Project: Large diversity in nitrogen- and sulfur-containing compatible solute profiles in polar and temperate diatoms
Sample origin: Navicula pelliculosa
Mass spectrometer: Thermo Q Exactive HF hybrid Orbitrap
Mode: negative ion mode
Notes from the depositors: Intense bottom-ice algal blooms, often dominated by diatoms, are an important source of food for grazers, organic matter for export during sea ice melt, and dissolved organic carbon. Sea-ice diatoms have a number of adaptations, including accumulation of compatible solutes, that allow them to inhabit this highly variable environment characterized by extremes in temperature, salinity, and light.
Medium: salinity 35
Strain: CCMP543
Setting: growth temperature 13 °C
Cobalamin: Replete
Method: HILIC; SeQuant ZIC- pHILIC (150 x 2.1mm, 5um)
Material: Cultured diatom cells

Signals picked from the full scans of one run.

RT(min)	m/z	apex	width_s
9.85	122.035	2.6e5	17
9.85	162.067	2.4e5	15
9.85	107.024	2.4e5	18
9.85	95.024	2.2e5	7
9.85	74.024	1.8e5	36
9.85	141.001	1.5e5	43
9.85	201.077	1.3e5	9
9.86	247.048	3.1e5	10
9.86	72.008	1.0e5	6
9.88	255.233	4.5e5	173
9.88	194.906	2.1e5	45
9.89	128.034	3.7e5	27
9.89	267.013	2.4e5	11
9.89	100.985	1.9e5	95
9.89	227.453	1.4e5	8
9.91	121.051	3.6e5	11
9.91	157.123	2.2e5	19
9.93	128.032	4.3e5	17
9.93	118.040	3.3e5	15
9.93	150.066	2.3e5	10
9.94	116.927	6.4e5	21
9.96	68.013	3.4e5	17
9.96	111.055	2.8e5	4
9.96	97.040	1.3e5	11
9.96	115.039	1.3e5	13
9.97	78.918	2.9e5	19
9.97	125.899	1.1e5	8
9.99	154.947	2.1e5	33
10.00	172.957	5.2e5	33
10.00	214.081	2.3e5	38
10.00	132.983	1.4e5	13
10.00	180.958	1.3e5	12
10.00	117.928	1.0e5	14
10.00	283.637	8.6e4	28
10.02	84.008	1.5e5	28
10.04	339.904	1.6e5	28
10.04	157.012	1.2e5	15
10.04	134.960	1.1e5	7
10.05	140.965	1.4e5	21
10.05	75.993	1.3e5	10
10.05	228.070	1.0e5	8
10.08	61.010	1.8e5	14
10.11	105.045	3.1e5	11
10.11	189.077	2.2e5	8
10.11	114.019	1.9e5	17
10.11	146.072	1.6e5	8
10.11	124.051	1.4e5	13
10.13	61.027	3.1e5	14
10.13	133.051	2.3e5	6
10.13	122.035	1.5e5	12
10.14	91.021	1.3e5	78
10.16	61.115	6.2e5	14
10.16	60.869	5.9e5	21
10.16	165.040	3.2e5	16
10.16	99.019	1.2e5	7
10.16	88.003	1.0e5	7
10.17	290.991	1.7e5	33
10.19	65.013	4.0e5	8
10.19	134.035	2.9e5	11
10.19	60.957	2.5e5	11
10.19	153.004	2.4e5	22
10.19	181.071	1.9e5	11
10.19	138.066	1.2e5	9
10.19	206.163	1.2e5	10
10.19	125.035	1.1e5	8
10.19	97.040	1.1e5	10
10.19	286.189	7.0e4	7
10.21	171.067	4.0e5	6
10.21	131.034	3.6e5	14
10.21	130.040	3.3e5	13
10.21	118.040	2.7e5	12
10.21	159.066	2.5e5	7
10.21	288.994	1.9e5	51
10.21	76.990	1.2e5	6
10.21	137.035	8.7e4	7
10.22	141.001	1.4e5	22
10.24	68.013	3.4e5	10
10.24	150.067	3.0e5	7
10.24	61.004	2.7e5	25
10.24	187.061	1.9e5	18
10.24	179.056	1.8e5	25
10.24	74.024	1.6e5	6
10.24	328.125	1.5e5	7
10.24	441.124	1.3e5	16
10.25	87.019	1.2e5	28
10.27	61.036	3.0e5	38
10.28	153.016	2.8e5	17
10.28	73.028	1.9e5	40
10.28	102.027	1.9e5	18
10.28	87.044	1.4e5	16
10.30	60.967	6.5e5	5
10.30	171.138	1.1e5	26
10.31	113.023	4.4e5	16
10.31	114.935	3.2e5	12
10.33	143.034	2.4e5	19
10.33	227.458	1.9e5	8
10.33	247.048	1.8e5	18
10.35	191.056	4.9e5	18
10.35	61.027	3.2e5	28
10.35	149.045	2.8e5	18
10.35	148.952	1.0e5	5
10.36	210.070	3.5e5	15
10.36	83.013	2.2e5	16
10.36	339.904	1.8e5	38
10.36	72.992	1.5e5	32
10.36	120.037	1.1e5	17
10.38	427.127	4.4e5	16
10.39	241.012	6.1e5	12
10.41	214.080	2.3e5	16
10.41	101.060	1.4e5	71
10.41	99.019	1.3e5	5
10.42	122.032	2.5e5	11
10.42	189.077	9.8e4	7
10.44	116.933	1.5e5	13
10.44	129.018	1.1e5	30
10.44	115.003	9.7e4	9
10.45	288.120	3.0e5	10
10.45	60.974	1.6e5	29
10.47	61.027	2.6e5	12
10.47	61.009	1.8e5	27
10.47	111.055	1.6e5	31
10.47	157.012	1.3e5	15
10.47	206.163	9.2e4	10
10.48	61.005	2.1e5	7
10.48	137.940	1.0e5	8
10.50	207.051	1.2e5	6
10.53	143.107	1.5e5	50
10.54	337.907	3.5e5	37
10.54	60.979	2.8e5	7
10.54	61.998	1.8e5	10
10.54	289.070	1.2e5	10
10.57	181.014	3.0e5	8
10.57	147.067	1.3e5	11
10.59	154.061	2.8e5	18
10.59	140.965	1.7e5	16
10.59	102.055	1.5e5	32
10.59	112.039	1.3e5	13
10.60	61.017	5.2e5	9
10.60	64.000	1.8e5	8
10.60	234.135	1.6e5	16
10.60	75.993	1.4e5	10
10.62	175.061	3.9e5	16
10.62	155.058	1.8e5	17
10.62	96.984	1.7e5	38
10.63	121.051	4.8e5	8
10.63	186.078	2.3e5	11
10.63	144.056	2.1e5	6
10.63	157.051	1.9e5	9
10.63	124.051	1.8e5	15
10.63	110.035	1.6e5	11
10.63	118.980	1.2e5	9
10.66	115.039	1.5e5	37
10.66	212.938	1.2e5	8
10.68	96.976	5.9e5	26
10.68	341.121	2.5e5	9
10.70	208.934	4.2e5	21
10.70	232.925	3.6e5	16
10.70	155.946	2.3e5	10
10.70	310.903	1.3e5	8
10.70	80.011	1.1e5	14
10.71	194.906	4.6e5	24
10.71	174.954	3.6e5	10
10.71	68.013	2.8e5	19
10.71	171.012	2.7e5	37
10.71	214.080	2.3e5	21
10.71	156.943	1.7e5	21
10.71	153.027	1.7e5	7
10.71	227.459	1.6e5	21
10.71	132.983	1.5e5	14
10.71	305.012	1.5e5	12
10.71	292.892	1.2e5	6
10.71	286.912	1.1e5	9
10.71	180.958	8.9e4	6
10.73	77.968	2.4e5	16
10.73	210.931	2.3e5	10
10.73	195.051	1.8e5	18
10.73	88.003	1.5e5	20
10.74	205.159	5.5e5	255
10.74	114.935	2.2e5	23
10.76	173.957	3.9e5	16
10.76	171.138	1.0e5	7
10.76	148.952	8.1e4	10
10.77	80.916	1.9e5	35
10.77	78.918	1.4e5	27
10.79	87.008	2.5e5	26
10.80	235.954	1.9e5	13
10.80	112.039	1.4e5	25
10.82	113.035	2.6e5	19
10.83	78.966	1.7e5	24
10.85	60.957	3.2e5	35
10.85	98.966	9.2e4	13
10.86	91.058	2.1e5	12
10.86	299.098	1.5e5	6
10.86	76.990	1.5e5	34
10.88	241.012	3.5e5	13
10.88	130.050	2.4e5	6
10.89	313.113	2.2e5	10
10.89	114.019	2.1e5	33
10.89	164.035	1.7e5	30
10.91	167.043	4.5e5	14
